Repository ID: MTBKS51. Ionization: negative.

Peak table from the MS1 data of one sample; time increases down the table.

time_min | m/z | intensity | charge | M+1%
1.71 | 557.980 | 1.9e1 | - | -
1.71 | 523.958 | 1.8e1 | - | -
1.71 | 191.995 | 1.5e1 | - | -
1.71 | 1212.023 | 9.1e0 | - | -
1.71 | 154.896 | 4.1e0 | - | -
1.72 | 249.854 | 5.9e0 | - | -
1.73 | 137.005 | 4.1e1 | - | -
1.73 | 311.920 | 1.2e1 | - | -
1.73 | 152.897 | 2.2e1 | - | -
1.76 | 102.948 | 9.1e0 | - | -
1.77 | 536.923 | 7.3e0 | - | -
1.77 | 168.884 | 5.1e0 | - | -
1.78 | 137.008 | 5.0e1 | - | -
1.78 | 421.096 | 9.4e0 | - | -
1.78 | 332.015 | 7.2e0 | - | -
1.81 | 403.056 | 2.0e1 | - | -
1.81 | 587.174 | 1.2e1 | - | -
1.81 | 102.054 | 8.1e0 | - | -
1.83 | 1045.305 | 2.4e1 | - | -
1.83 | 1207.340 | 7.1e0 | - | -
1.83 | 217.856 | 6.1e0 | - | -
1.84 | 436.039 | 4.4e1 | - | -
1.86 | 550.087 | 8.1e0 | - | -
1.87 | 451.936 | 1.1e1 | - | -
1.87 | 703.026 | 6.9e0 | - | -
1.88 | 766.236 | 2.9e1 | - | -
1.88 | 360.012 | 2.2e1 | - | -
1.88 | 643.162 | 4.1e0 | - | -
1.89 | 344.037 | 2.2e1 | - | -
1.89 | 309.123 | 1.1e1 | - | -
1.89 | 163.036 | 1.0e1 | - | -
1.89 | 117.019 | 1.9e1 | - | -
1.89 | 668.068 | 9.1e0 | - | -
1.90 | 665.054 | 4.6e1 | - | -
1.90 | 318.069 | 2.2e1 | - | -
1.90 | 791.246 | 2.1e1 | - | -
1.90 | 632.151 | 1.7e1 | - | -
1.90 | 164.896 | 6.1e0 | - | -
1.91 | 1339.413 | 2.9e1 | - | -
1.92 | 404.065 | 6.2e1 | - | -
1.92 | 326.107 | 4.4e1 | - | -
1.92 | 100.039 | 5.2e0 | - | -
1.93 | 102.952 | 1.3e1 | - | -
1.93 | 145.931 | 4.1e0 | - | -
1.94 | 102.948 | 1.6e1 | - | -
1.94 | 1242.377 | 1.4e1 | - | -
1.96 | 341.103 | 1.8e1 | - | -
1.96 | 897.263 | 6.1e0 | - | -
1.96 | 132.868 | 5.6e0 | - | -
1.96 | 709.137 | 5.1e0 | - | -
1.97 | 130.087 | 2.5e1 | - | -
1.97 | 698.093 | 9.1e0 | - | -
1.98 | 260.023 | 2.2e1 | - | -
1.99 | 134.985 | 4.1e0 | - | -
2.00 | 386.054 | 4.7e1 | - | -
2.02 | 161.044 | 2.4e1 | - | -
2.02 | 103.919 | 1.6e1 | - | -
2.02 | 1160.834 | 1.2e1 | - | -
2.04 | 1313.387 | 2.2e1 | 2 | 111
2.04 | 1160.337 | 1.9e1 | - | -
2.04 | 779.235 | 1.2e1 | - | -
2.05 | 116.929 | 2.4e1 | - | -
2.05 | 1314.915 | 9.1e0 | - | -
2.05 | 130.085 | 2.5e1 | - | -
2.05 | 145.930 | 8.1e0 | - | -
2.06 | 183.014 | 1.4e1 | - | -
2.07 | 1079.314 | 2.0e1 | - | -
2.07 | 1466.431 | 1.4e1 | - | -
2.08 | 306.081 | 1.4e1 | - | -
2.08 | 1621.015 | 1.0e1 | - | -
2.08 | 118.991 | 5.1e0 | - | -
2.10 | 1691.489 | 7.1e0 | - | -
2.10 | 218.880 | 7.1e0 | - | -
2.11 | 500.970 | 3.7e1 | - | -
2.11 | 454.958 | 1.8e1 | - | -
2.11 | 1232.870 | 9.1e0 | - | -
2.11 | 738.055 | 5.1e0 | - | -
2.12 | 146.933 | 1.1e1 | - | -
2.13 | 1385.425 | 1.0e1 | - | -
2.13 | 613.134 | 5.2e0 | - | -
2.13 | 134.868 | 5.1e0 | - | -
2.14 | 390.038 | 8.1e0 | - | -
2.14 | 1466.910 | 6.1e0 | - | -
2.15 | 1538.944 | 9.1e0 | - | -
2.16 | 664.125 | 5.1e0 | - | -
2.16 | 1692.476 | 1.0e1 | - | -
2.16 | 162.891 | 7.1e0 | - | -
2.16 | 151.920 | 5.1e0 | - | -
2.17 | 1691.516 | 5.1e0 | - | -
2.18 | 115.921 | 8.1e0 | - | -
2.18 | 134.866 | 7.1e0 | - | -
2.19 | 113.025 | 9.0e0 | - | -
2.20 | 436.040 | 4.3e1 | - | -
2.20 | 102.950 | 1.9e1 | - | -
2.20 | 160.894 | 5.1e0 | - | -
2.21 | 161.041 | 2.5e1 | - | -
2.22 | 183.012 | 2.2e1 | - | -
2.22 | 103.919 | 1.2e1 | - | -
2.22 | 134.986 | 7.1e0 | - | -
2.24 | 137.008 | 5.9e1 | - | -
2.24 | 500.140 | 4.2e1 | - | -
2.27 | 635.950 | 5.7e1 | - | -
2.27 | 614.046 | 4.3e1 | - | -
2.27 | 621.908 | 3.5e1 | - | -
2.27 | 178.984 | 2.8e1 | - | -
2.27 | 373.433 | 2.5e1 | - | -
2.27 | 1249.057 | 1.4e1 | - | -
2.27 | 892.007 | 1.2e1 | - | -
2.28 | 260.016 | 6.1e1 | - | -
2.28 | 794.014 | 5.7e1 | - | -
2.28 | 1251.018 | 4.9e1 | - | -
2.28 | 1169.063 | 4.4e1 | - | -
2.28 | 145.049 | 4.1e1 | - | -
2.28 | 163.063 | 3.3e1 | - | -
2.28 | 1254.029 | 3.1e1 | - | -
2.28 | 101.024 | 2.7e1 | - | -
2.28 | 128.934 | 2.7e1 | - | -
2.28 | 455.989 | 2.5e1 | - | -
2.28 | 179.884 | 2.5e1 | - | -
2.28 | 866.991 | 1.9e1 | - | -
2.28 | 793.027 | 1.8e1 | - | -
2.28 | 1194.071 | 1.4e1 | - | -
2.28 | 1519.123 | 1.1e1 | - | -
2.29 | 620.892 | 4.5e1 | - | -
2.29 | 346.814 | 3.4e1 | - | -
2.29 | 374.220 | 2.9e1 | - | -
2.29 | 795.001 | 2.3e1 | - | -
2.29 | 345.805 | 1.3e1 | - | -
2.29 | 709.046 | 9.1e0 | - | -
2.29 | 229.021 | 9.1e0 | - | -
2.29 | 841.015 | 8.1e0 | - | -
2.30 | 807.009 | 3.3e1 | - | -
2.31 | 727.048 | 1.2e1 | - | -
2.31 | 523.934 | 9.1e0 | - | -
2.32 | 803.011 | 5.4e1 | - | -
2.32 | 345.914 | 3.6e1 | - | -
2.32 | 408.027 | 2.2e1 | - | -
2.33 | 442.969 | 6.1e1 | - | -
2.33 | 494.085 | 3.5e1 | - | -
2.33 | 424.956 | 3.4e1 | - | -
2.33 | 472.958 | 3.1e1 | - | -
2.34 | 427.958 | 1.3e1 | - | -
2.34 | 590.051 | 1.2e1 | - | -
2.35 | 306.075 | 1.1e1 | - | -
2.36 | 102.947 | 1.5e1 | - | -
2.37 | 611.140 | 1.8e1 | - | -
2.38 | 183.013 | 2.0e1 | - | -
2.38 | 116.926 | 2.9e1 | - | -
2.38 | 162.887 | 9.1e0 | - | -
2.40 | 206.977 | 1.5e1 | - | -
2.40 | 612.141 | 7.4e0 | - | -
2.40 | 117.929 | 7.1e0 | - | -
2.41 | 119.049 | 4.7e1 | - | -
2.41 | 180.064 | 4.2e1 | - | -
2.43 | 619.066 | 3.4e1 | - | -
2.44 | 767.055 | 2.2e1 | - | -
2.44 | 411.057 | 4.8e1 | - | -
2.44 | 101.024 | 4.3e1 | - | -
2.44 | 388.030 | 3.6e1 | - | -
2.44 | 113.022 | 2.6e1 | - | -
2.44 | 430.990 | 2.0e1 | - | -
2.44 | 119.034 | 1.7e1 | - | -
2.44 | 432.973 | 8.1e0 | - | -
2.45 | 573.127 | 3.7e1 | - | -
2.45 | 161.044 | 3.1e1 | - | -
2.45 | 338.997 | 2.8e1 | - | -
2.45 | 438.984 | 2.8e1 | - | -
2.45 | 403.004 | 2.2e1 | - | -
2.45 | 143.032 | 1.0e1 | - | -
2.46 | 398.006 | 1.4e1 | - | -
2.46 | 206.972 | 5.1e0 | - | -
2.47 | 401.990 | 4.3e1 | - | -
2.48 | 116.928 | 2.8e1 | - | -
2.51 | 102.946 | 2.0e1 | - | -
2.52 | 103.917 | 1.1e1 | - | -
2.52 | 540.940 | 5.1e0 | - | -
2.53 | 190.932 | 6.1e0 | - | -
2.54 | 113.021 | 8.1e0 | - | -
2.54 | 132.867 | 7.1e0 | - | -
2.55 | 376.053 | 2.7e1 | - | -
2.55 | 403.033 | 9.1e0 | - | -
2.57 | 103.056 | 2.0e1 | - | -
2.57 | 218.865 | 8.8e0 | - | -
2.59 | 229.019 | 9.1e0 | - | -
2.60 | 535.073 | 9.9e0 | - | -
2.61 | 115.919 | 4.8e0 | - | -
2.62 | 161.042 | 8.1e0 | - | -
2.63 | 152.896 | 1.4e1 | - | -
2.63 | 305.965 | 8.1e0 | - | -
2.63 | 145.930 | 6.1e0 | - | -
2.64 | 137.008 | 5.1e1 | - | -
2.64 | 373.036 | 1.9e1 | - | -
2.64 | 114.052 | 1.3e1 | - | -
2.64 | 146.928 | 6.1e0 | - | -
2.65 | 183.013 | 1.8e1 | - | -
2.65 | 156.065 | 1.3e1 | - | -
2.66 | 382.105 | 4.6e1 | - | -
2.66 | 134.862 | 6.1e0 | - | -
2.67 | 480.075 | 1.3e1 | - | -
2.69 | 452.056 | 6.2e1 | - | -
